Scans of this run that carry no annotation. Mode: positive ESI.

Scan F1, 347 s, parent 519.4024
MZ  I(rel)
87.0439  4
131.0699  6
147.1177  4
155.1136  4
173.1280  5
189.1563  5
190.9074  6
239.1622  100
240.1691  15
245.1886  6
252.1623  7
257.1733  7
303.2318  28
321.2366  8
363.2953  4
471.1215  4
479.3094  4
485.3977  8
503.3983  8
505.4309  4
517.3809  4
519.4053  72

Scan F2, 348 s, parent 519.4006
MZ  I(rel)
121.1063  4
125.1302  5
146.0350  4
237.1364  4
239.1629  100
240.1673  19
241.1734  3
257.1710  6
265.1920  4
279.2395  3
303.2318  30
321.2508  4
361.3248  4
363.2811  3
377.2631  4
467.3931  3
469.4073  3
485.4039  3
503.4182  8
505.4325  3
517.3773  8
519.4043  99

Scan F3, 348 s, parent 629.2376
MZ  I(rel)
123.0150  5
157.0950  6
187.0243  6
283.1165  8
299.1428  5
309.1181  6
309.1602  4
331.1041  100
332.1086  9
341.0105  5
343.1031  42
344.1027  6
346.0126  5
355.0744  5
359.0415  5
392.2095  4
440.1732  5
459.2710  5
534.2917  6
591.3917  10
594.4445  5
629.2369  38

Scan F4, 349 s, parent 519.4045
MZ  I(rel)
90.9747  4
157.1248  4
165.1340  5
173.1167  7
187.9603  4
223.1979  4
237.1517  6
239.1635  93
267.0724  4
303.2271  21
304.2341  11
364.3159  5
391.3396  4
405.3678  4
451.3917  4
469.4073  5
485.3724  4
503.3915  5
505.4245  9
517.3829  12
517.4266  14
519.4055  100

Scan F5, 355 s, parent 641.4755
MZ  I(rel)
90.9746  4
120.0670  3
213.1630  4
235.9633  4
244.1688  4
273.0606  4
327.2213  4
339.2090  3
348.0699  3
359.2166  7
361.2343  66
362.2349  14
393.2022  5
578.3278  4
601.4867  4
626.7338  5
638.4603  4
638.6094  5
638.8873  3
639.3989  5
639.4600  15
641.4681  100

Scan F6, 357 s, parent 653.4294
MZ  I(rel)
109.1018  5
170.9997  6
175.1496  6
176.9885  5
197.1550  5
253.0716  4
262.0348  6
299.2591  5
303.0988  5
371.1714  13
373.1926  21
375.1914  9
376.1996  9
389.1795  10
391.2007  100
392.1989  14
393.1933  18
446.7138  5
650.3497  6
650.4154  6
651.4962  7
653.4279  35

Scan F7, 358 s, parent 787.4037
MZ  I(rel)
110.0716  3
184.0762  7
338.1995  3
339.2476  6
340.2589  3
361.2442  3
382.3285  3
402.7262  4
584.4575  3
601.4290  4
615.4858  3
617.4116  4
617.4745  12
619.4914  100
620.4327  4
620.4963  31
641.4715  4
663.4515  5
715.1444  5
721.4112  4
783.1717  3
785.1497  3

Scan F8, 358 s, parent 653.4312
MZ  I(rel)
127.1130  5
213.0493  5
279.2394  5
281.2505  13
299.2524  7
355.1808  9
356.1678  7
371.1703  7
373.1892  34
374.1946  7
375.1848  11
389.1774  10
391.2002  100
392.2063  18
393.1950  43
394.2043  13
617.4073  6
618.4114  6
619.4570  6
637.4269  5
650.4457  6
653.4280  42

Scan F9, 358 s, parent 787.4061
MZ  I(rel)
175.0325  3
184.0764  4
242.9925  4
331.0033  3
337.2351  3
339.2534  11
361.2301  3
505.0870  4
546.3408  3
618.4706  5
619.4896  100
620.4941  60
622.4565  3
622.4874  4
627.3103  3
635.2247  3
664.4752  7
666.0607  3
685.5376  3
693.3899  3
742.4436  3
784.3897  5

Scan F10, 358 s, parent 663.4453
MZ  I(rel)
82.9433  40
164.9896  39
283.8257  39
329.0764  40
351.2458  50
352.9005  40
354.2748  45
362.8766  28
394.9466  29
419.2156  39
420.4059  49
445.9127  36
453.1421  37
455.3582  33
457.3610  45
495.2585  87
505.6904  28
629.3695  36
647.4177  46
660.3499  63
660.4345  100
661.3940  42

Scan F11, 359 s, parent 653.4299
MZ  I(rel)
138.8981  9
179.1807  12
215.0541  9
219.0518  9
225.0942  10
242.8652  8
269.0693  8
279.2332  8
297.2578  9
299.2502  9
373.1906  21
375.1806  17
389.1761  11
391.1988  100
392.2041  60
393.1939  43
587.2528  8
616.4199  10
631.5215  9
650.3787  9
650.4197  11
653.4306  83

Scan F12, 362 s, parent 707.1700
MZ  I(rel)
140.0660  3
223.0577  3
225.0508  5
227.0353  3
267.0027  3
299.0698  2
341.0211  3
356.0697  5
357.0654  10
360.2198  2
371.0991  3
372.1067  4
373.0961  4
429.0906  3
431.0930  6
447.1078  3
449.1190  3
547.3959  3
623.4525  3
676.4328  3
703.4561  3
707.1705  100

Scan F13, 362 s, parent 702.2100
MZ  I(rel)
223.0636  28
225.0432  30
266.9985  17
281.0537  20
285.0115  16
297.0882  37
299.0589  25
316.8954  9
341.0179  15
355.0715  55
357.0712  25
359.0339  16
371.1023  100
372.1058  54
373.0992  12
429.0931  37
430.0954  19
445.1181  52
446.1156  21
447.1219  18
663.4496  27
697.4343  11

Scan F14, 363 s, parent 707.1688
MZ  I(rel)
205.0174  2
223.0662  3
224.0632  2
225.0686  2
270.9951  2
285.8369  2
297.0881  2
299.0587  2
299.0883  2
355.0795  4
356.0656  3
357.0688  5
371.1033  6
372.0966  5
373.1027  6
430.0956  2
431.0810  2
447.1217  2
451.3336  2
622.0007  2
646.4382  2
707.1704  100

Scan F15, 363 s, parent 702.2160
MZ  I(rel)
223.0645  41
224.0690  26
266.9996  46
281.0547  34
285.0103  32
297.0792  21
299.0620  33
341.0211  16
355.0690  83
356.0710  40
357.0698  27
359.0356  19
360.0237  15
371.1017  100
372.1043  26
373.1040  17
429.0920  46
430.0890  14
445.1253  76
641.4609  15
663.4577  27
664.4802  20

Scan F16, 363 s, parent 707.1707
MZ  I(rel)
282.0461  2
285.0135  2
297.0917  5
300.0554  2
336.0684  2
356.0732  3
357.0709  4
358.0717  2
362.2392  2
371.1042  3
372.3549  2
373.0981  4
400.1030  2
429.0909  2
431.0906  7
446.1200  4
447.1252  4
646.2272  2
649.0121  2
663.4692  2
700.4074  2
707.1672  100

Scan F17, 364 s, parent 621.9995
MZ  I(rel)
227.9247  6
267.9389  5
269.9381  10
292.9220  5
331.9561  13
339.2518  47
340.2544  7
393.9680  10
395.9666  5
413.9753  7
455.9854  6
475.9998  6
477.9840  9
540.0034  42
558.0123  11
559.0231  5
618.4764  5
619.4163  6
619.4897  100

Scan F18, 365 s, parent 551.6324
MZ  I(rel)
143.0831  12
145.0967  8
151.1488  11
249.2306  9
295.2739  17
296.2682  9
297.2920  9
298.3428  18
307.2650  9
325.1518  8
340.7600  9
349.1684  10
350.1899  8
354.0890  11
391.3258  17
436.4495  8
490.9397  9
501.4643  10
510.2927  9
533.4432  16
535.5153  15
551.6315  100

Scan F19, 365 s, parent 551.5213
MZ  I(rel)
131.0868  37
149.1290  30
224.0284  33
281.3023  35
282.2830  50
295.2773  56
296.2627  42
297.2600  50
298.3506  56
313.2837  43
326.0602  34
357.3170  37
365.1734  30
434.3670  38
447.3912  31
463.2319  31
516.4689  36
517.4592  48
533.4603  50
535.4575  32
535.5274  32
549.4174  100

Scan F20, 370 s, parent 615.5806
MZ  I(rel)
125.0776  28
298.8777  31
321.2263  28
337.0997  30
338.1615  30
339.2551  100
384.9564  30
444.7417  30
480.9874  26
509.3575  42
527.2961  29
530.2599  27
538.3844  27
540.0020  34
551.7080  28
559.5259  50
560.5061  95
563.3253  30
577.4491  31
612.4606  70
613.4286  99
615.5895  90

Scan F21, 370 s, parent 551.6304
MZ  I(rel)
95.0850  7
143.0693  13
206.0241  9
209.0825  9
217.0537  7
226.9570  8
228.9758  8
238.9341  11
269.0784  7
298.3551  7
313.2802  9
381.2981  8
483.4218  8
485.3543  8
490.3338  7
491.1057  8
501.4482  8
511.3957  7
519.4866  7
534.5809  10
548.1302  7
551.6314  100

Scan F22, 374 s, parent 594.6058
MZ  I(rel)
107.9668  12
140.0688  12
153.1353  11
179.1395  10
209.1559  10
216.9241  12
217.0845  12
279.2378  21
297.0549  12
297.2439  13
309.3300  54
310.3124  100
311.3104  31
318.1664  15
322.6695  11
327.3330  26
343.2200  24
399.0533  14
427.1577  13
429.8155  16
457.3174  11
594.6030  43

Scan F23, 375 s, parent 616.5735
MZ  I(rel)
80.9466  27
148.9768  26
218.9270  24
228.9092  39
251.9270  27
272.9846  31
287.9436  31
331.9596  40
343.7692  37
353.9645  27
391.9769  27
393.9720  37
423.8360  28
446.2451  28
455.9812  31
475.9818  30
478.0000  36
540.0061  100
542.4896  34
597.4413  25
613.2679  31
614.0530  25

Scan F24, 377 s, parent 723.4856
MZ  I(rel)
80.9447  2
251.0508  2
407.3682  2
495.2530  2
496.2729  2
551.3304  5
607.4021  5
663.4532  14
664.4587  4
685.4327  100
686.4365  21
687.4467  4
703.4404  3

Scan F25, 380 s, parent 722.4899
MZ  I(rel)
327.0767  4
382.7650  2
440.2039  4
495.2635  5
551.3257  7
552.3193  2
607.3953  12
608.4020  6
663.4590  21
664.4543  10
685.3628  3
685.4352  100
686.4362  24

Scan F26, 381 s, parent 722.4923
MZ  I(rel)
254.9881  3
300.8787  2
317.0710  2
380.8253  2
439.1942  2
449.3450  2
495.2576  4
496.2705  6
551.3250  12
552.0026  2
607.3918  7
608.3859  3
663.4023  3
663.4567  19
664.4551  13
665.4651  3
685.4378  100
686.4373  26
687.4484  4
719.5999  2

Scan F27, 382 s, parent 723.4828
MZ  I(rel)
495.2669  8
551.3357  5
552.3278  4
607.3825  9
608.3834  3
663.4511  12
664.4611  8
665.4666  3
685.4354  100
686.2957  3
686.4443  32
687.4445  6

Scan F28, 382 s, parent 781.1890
MZ  I(rel)
140.9028  5
216.9195  5
266.0198  4
285.2983  5
286.9553  4
356.0677  6
357.0625  5
371.1112  4
373.1140  7
382.0327  4
430.0882  6
431.0849  10
443.7226  4
446.1226  11
491.2117  4
503.1258  4
572.8470  4
626.8591  4
645.4471  4
663.4644  12
717.3737  4
781.1852  100

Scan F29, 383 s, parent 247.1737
MZ  I(rel)
80.9456  9
90.9744  4
91.9525  3
107.9642  4
124.0857  100
125.0919  12
126.0899  3
148.0834  6
181.9710  5
208.1822  5

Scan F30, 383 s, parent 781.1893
MZ  I(rel)
165.9296  2
223.0671  9
224.0641  2
281.0492  3
297.0848  2
298.0855  4
299.0690  2
343.2320  3
344.7697  2
355.0605  3
357.0688  5
371.0996  5
372.0964  3
429.0855  2
445.1189  2
446.1269  3
447.1177  2
551.3315  2
742.2114  2
744.1943  3
779.5397  3
781.1891  100

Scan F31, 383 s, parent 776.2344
MZ  I(rel)
149.0433  8
167.0559  8
207.0354  11
223.0652  17
272.9490  8
281.0506  20
297.0820  8
299.0680  11
300.0587  8
355.0721  67
356.0661  18
357.0686  22
358.0773  13
359.0255  27
371.1046  100
372.1039  37
373.1009  19
374.1024  9
429.0847  23
445.1225  31
446.1184  22
519.1451  12

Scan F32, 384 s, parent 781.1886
MZ  I(rel)
118.0829  2
169.0531  3
191.0436  2
224.0633  4
269.8297  2
281.0533  4
298.0794  3
299.0594  5
355.0679  8
356.0724  6
357.0732  2
361.0275  3
371.1089  8
372.0971  9
373.0999  7
374.0965  4
429.0829  3
447.1222  4
499.8127  2
505.1054  6
777.2223  3
781.1868  100

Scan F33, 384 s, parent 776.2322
MZ  I(rel)
167.0567  15
207.0325  23
223.0664  58
224.0674  15
266.9997  19
268.8797  20
281.0492  37
285.0103  28
297.0886  24
302.0520  17
355.0722  100
356.0705  41
357.0693  35
359.0272  34
371.0977  96
372.1016  21
373.0881  18
429.0918  47
430.0933  16
431.0902  24
445.1217  42
446.1283  32

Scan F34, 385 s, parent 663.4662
MZ  I(rel)
312.7274  7
327.0807  13
366.2664  7
383.1274  7
383.1494  10
388.0036  7
439.2000  40
440.2078  11
458.1569  8
495.2643  98
496.2660  40
551.3252  69
552.3366  38
607.3937  100
608.3887  38
609.3950  8
617.1384  8
623.4796  9
624.4600  8
625.4741  8
627.4422  7
646.6786  8

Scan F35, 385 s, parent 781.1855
MZ  I(rel)
117.1077  3
124.0903  3
291.8744  3
297.0829  3
298.0773  4
308.8115  3
356.0728  10
357.0723  7
371.0995  3
372.1001  15
373.1013  11
374.0949  3
432.0970  3
432.1721  3
446.1195  4
447.1257  5
505.1048  5
546.6660  3
663.4532  5
737.4094  3
742.2094  3
781.1890  100

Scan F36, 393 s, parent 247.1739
MZ  I(rel)
80.9481  19
124.0873  100
148.0879  10
191.0262  7
204.9012  3
206.8676  4

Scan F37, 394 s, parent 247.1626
MZ  I(rel)
80.9470  15
84.0769  5
124.0859  100
125.0881  21
125.9115  5
142.9662  5
194.8730  5
206.1346  11
233.8740  5
235.9001  4
247.1635  13

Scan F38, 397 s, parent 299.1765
MZ  I(rel)
106.9645  30
129.0556  50
162.9049  100
184.8700  24
237.9987  42
242.8242  25
243.0847  25
253.1734  41
254.8118  32
263.1483  34
271.0359  71
275.9652  59
282.2815  43
297.1555  46

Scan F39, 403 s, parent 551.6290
MZ  I(rel)
190.9011  10
208.8918  9
243.8295  9
282.2839  12
289.1827  9
295.0881  10
300.0688  10
330.8679  7
354.2156  10
364.9093  7
404.0899  9
407.8257  8
411.9120  7
423.2225  7
424.9776  8
433.1914  7
471.7877  7
483.3397  7
505.1174  7
527.0186  8
549.3889  13
551.6320  100

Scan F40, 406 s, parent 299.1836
MZ  I(rel)
90.9726  10
147.0554  7
175.0364  10
235.0226  11
263.1742  12
277.0806  5
299.1855  100

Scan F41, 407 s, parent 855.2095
MZ  I(rel)
149.0453  8
158.0180  8
184.8883  10
223.0619  12
282.0525  9
285.0104  10
299.0631  27
355.0730  17
356.0765  22
357.0673  8
359.0268  9
360.0366  10
371.1024  8
372.1057  34
373.1000  19
381.3065  10
398.7371  12
429.0902  10
430.0998  12
446.1149  19
528.6567  8
855.2065  100

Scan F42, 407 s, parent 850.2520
MZ  I(rel)
208.8987  15
223.0644  15
281.0528  37
283.8322  12
297.0819  14
299.0623  91
301.0600  12
344.9166  13
355.0681  100
356.0738  55
357.0747  19
359.0361  43
360.0203  19
371.1025  64
372.0951  28
373.0887  32
429.0945  13
445.1237  49
448.1214  20
503.1017  15
567.2640  13
682.9446  19

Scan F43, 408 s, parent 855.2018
MZ  I(rel)
282.0503  4
297.0852  4
299.0582  10
300.0724  5
305.9167  4
355.0716  8
356.0739  11
357.0708  14
361.0298  4
371.1019  19
372.1024  9
373.0970  5
414.6856  4
429.0908  4
430.0890  4
431.0844  9
445.1255  9
447.1220  8
467.7797  4
492.7513  4
628.4775  4
855.2058  100

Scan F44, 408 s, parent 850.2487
MZ  I(rel)
186.9936  11
223.0631  37
266.9937  14
281.0508  26
297.0858  23
299.0620  19
355.0693  100
356.0707  16
357.0643  15
359.0266  22
361.0396  10
371.1018  92
372.0995  27
373.1005  34
416.0348  12
429.0899  33
431.0863  17
433.7722  10
445.1247  48
446.1197  33
532.8377  10
730.9263  10

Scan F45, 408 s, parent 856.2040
MZ  I(rel)
281.0528  14
341.0138  6
342.1130  6
352.9076  12
355.0712  24
358.0740  22
371.1038  32
373.0946  7
383.7867  7
412.2330  7
429.1033  11
431.0919  8
445.1268  7
446.1134  8
448.1269  14
452.8161  6
525.8859  8
545.8838  6
621.3079  6
624.7432  6
713.5375  7
856.2031  100

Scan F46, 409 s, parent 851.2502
MZ  I(rel)
132.9892  13
223.0586  15
225.0455  20
266.9948  22
281.0489  17
285.0089  14
299.0645  40
322.9795  13
355.0708  96
356.0741  25
357.0749  18
359.0392  15
371.1031  100
372.1108  20
373.0950  20
389.2401  16
400.2224  14
429.0960  36
445.1141  23
520.1444  17
523.0125  16
815.2422  14

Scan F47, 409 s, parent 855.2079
MZ  I(rel)
191.0384  9
196.8654  8
298.0869  9
323.1123  9
323.9967  9
350.8707  10
355.0728  14
356.0702  15
357.0702  20
372.1313  13
373.0938  11
376.1022  10
429.0842  15
431.0785  11
446.1304  19
447.1184  22
519.1544  16
612.9158  9
638.7538  9
733.8226  9
841.0764  9
855.2041  100

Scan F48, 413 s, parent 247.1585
MZ  I(rel)
80.9458  26
107.9706  6
124.0542  6
124.0873  100
132.9789  5
148.0869  10
190.1163  7
200.0498  6
206.1485  8
224.8805  8
230.1429  8
242.1574  4

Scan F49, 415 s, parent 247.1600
MZ  I(rel)
80.9472  17
82.9431  4
118.9660  3
124.0866  100
125.0916  12
129.9410  4
148.0872  4
149.0908  6
165.1098  8
189.1106  8
206.1363  6

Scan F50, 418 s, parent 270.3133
MZ  I(rel)
82.9417  48
111.1198  100
131.9742  65
141.9793  79
174.1092  77
212.0928  69
213.0182  35
254.2389  44

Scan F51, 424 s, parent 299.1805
MZ  I(rel)
80.9478  10
104.0034  11
141.0930  9
146.9406  11
158.9622  6
187.2289  11
242.1240  6
253.1742  7
254.9873  5
255.2957  11
270.0497  6
282.2772  9
299.1837  100

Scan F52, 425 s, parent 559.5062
MZ  I(rel)
107.0907  9
157.0046  15
158.9607  10
180.0607  9
188.9330  13
196.8619  7
202.8805  10
216.9278  15
222.9792  10
226.9516  14
245.8411  8
277.0390  9
278.0443  10
286.9690  7
298.9586  9
342.7713  12
392.9454  9
394.7269  10
505.0959  10
540.4242  15
557.4772  11
559.5139  100

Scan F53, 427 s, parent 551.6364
MZ  I(rel)
82.9413  10
107.0836  7
150.9284  8
207.0534  12
213.9778  8
225.8817  30
243.9446  9
244.8495  11
269.1259  10
274.2833  7
280.2733  9
292.0784  9
298.3551  7
317.9769  10
324.0548  8
382.7696  9
436.1609  10
480.8934  7
491.1817  10
504.0378  7
511.2911  11
551.6308  100

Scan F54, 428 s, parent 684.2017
MZ  I(rel)
226.9483  18
258.8131  20
280.8994  19
281.0515  18
321.8805  19
325.9833  18
353.1681  19
355.0687  48
359.0305  50
360.0314  33
372.0991  18
381.1857  31
429.0912  72
430.0851  35
431.1164  18
433.0928  18
439.8220  18
447.2562  22
451.8152  19
466.9333  19
569.3812  30
684.1942  100

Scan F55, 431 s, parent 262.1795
MZ  I(rel)
80.9470  12
82.9435  11
134.0197  9
140.1075  8
179.1049  7
203.0666  8
222.1700  7
240.7697  6
246.1656  5
252.9057  8
262.1831  100

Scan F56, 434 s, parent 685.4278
MZ  I(rel)
80.9450  6
131.9993  7
132.9890  7
192.9983  8
193.0427  6
216.9254  6
224.0844  8
225.0384  6
266.8585  7
281.0546  7
285.0122  9
355.0753  11
357.0830  8
359.0256  15
366.8168  6
415.0314  6
429.0881  20
431.0867  16
447.7546  6
479.2175  6
514.4098  7
685.4318  100

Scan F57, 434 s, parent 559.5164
MZ  I(rel)
141.0750  11
158.9668  9
165.0944  10
174.9356  10
180.8716  6
190.8993  8
213.9802  6
216.9266  26
218.9237  6
274.2786  9
282.7987  6
283.7791  6
330.8430  6
387.9206  6
425.8647  5
441.2636  9
441.3086  6
515.9111  5
519.0869  6
557.0576  7
557.4896  5
559.5190  100

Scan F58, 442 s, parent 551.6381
MZ  I(rel)
115.1115  6
162.0547  9
162.9944  6
256.8185  6
284.8044  7
292.8662  6
297.3347  7
298.3466  23
300.1020  7
309.8703  5
357.1457  7
382.7912  6
384.8237  6
412.9517  5
416.1471  12
417.2944  7
437.2029  6
437.2506  13
469.1796  7
472.7562  5
495.3857  6
551.6314  100

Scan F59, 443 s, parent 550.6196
MZ  I(rel)
82.9466  46
142.9358  29
216.9238  68
226.9555  25
232.9959  37
242.8507  63
244.9970  39
272.9891  42
284.9251  61
285.0737  42
291.9030  29
295.8639  33
298.3539  46
299.3431  39
310.3154  45
329.0938  39
351.1990  28
357.9193  41
382.7524  30
412.8605  47
422.8842  100
495.2367  37

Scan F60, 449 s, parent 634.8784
MZ  I(rel)
90.9750  16
195.9163  5
224.8844  7
226.9500  100
227.9618  4
243.9424  7
280.8903  5
286.1422  6
336.9346  6
362.9264  48
365.9479  8
379.3517  6
419.2290  9
427.8885  7
428.8800  10
430.9124  30
431.9194  8
449.9659  5
498.8379  11
498.8875  11
502.7385  4
565.5624  7

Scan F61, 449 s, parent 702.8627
MZ  I(rel)
80.9493  5
158.9636  20
174.9547  8
226.9522  100
227.9656  6
242.8492  6
254.8806  6
289.9108  6
294.9413  5
345.9806  7
362.9231  11
402.8471  6
404.8340  6
430.9121  37
431.8561  7
431.9261  6
432.9313  6
453.1873  6
511.8234  7
566.8963  11
600.8427  6
629.7799  6

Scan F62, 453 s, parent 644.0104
MZ  I(rel)
162.9171  12
195.0034  8
251.1344  9
323.8498  10
388.2351  6
388.8422  11
397.1836  10
455.6537  7
520.7104  10
526.7814  9
560.6828  8
630.6663  9
633.8562  6
641.2440  9
641.3619  10
644.0105  100

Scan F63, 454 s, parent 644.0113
MZ  I(rel)
220.9076  8
224.9387  9
242.9502  9
320.8240  5
331.8434  6
334.8543  6
366.8222  9
408.8838  6
438.8220  4
471.8814  8
484.8030  5
487.7570  6
564.7263  9
568.1264  8
571.1667  8
573.2139  6
584.7311  6
644.0129  100

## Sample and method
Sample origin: Homo sapiens
MS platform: maXis
Preparation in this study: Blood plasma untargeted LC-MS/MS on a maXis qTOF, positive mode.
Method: LC-MS/MS positive mode maXis
Time: 360 min after dosing
Clinical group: before antibiotics
Material: blood plasma
Treatment: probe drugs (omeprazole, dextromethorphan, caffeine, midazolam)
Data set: INN - Drug Metabolism Blood
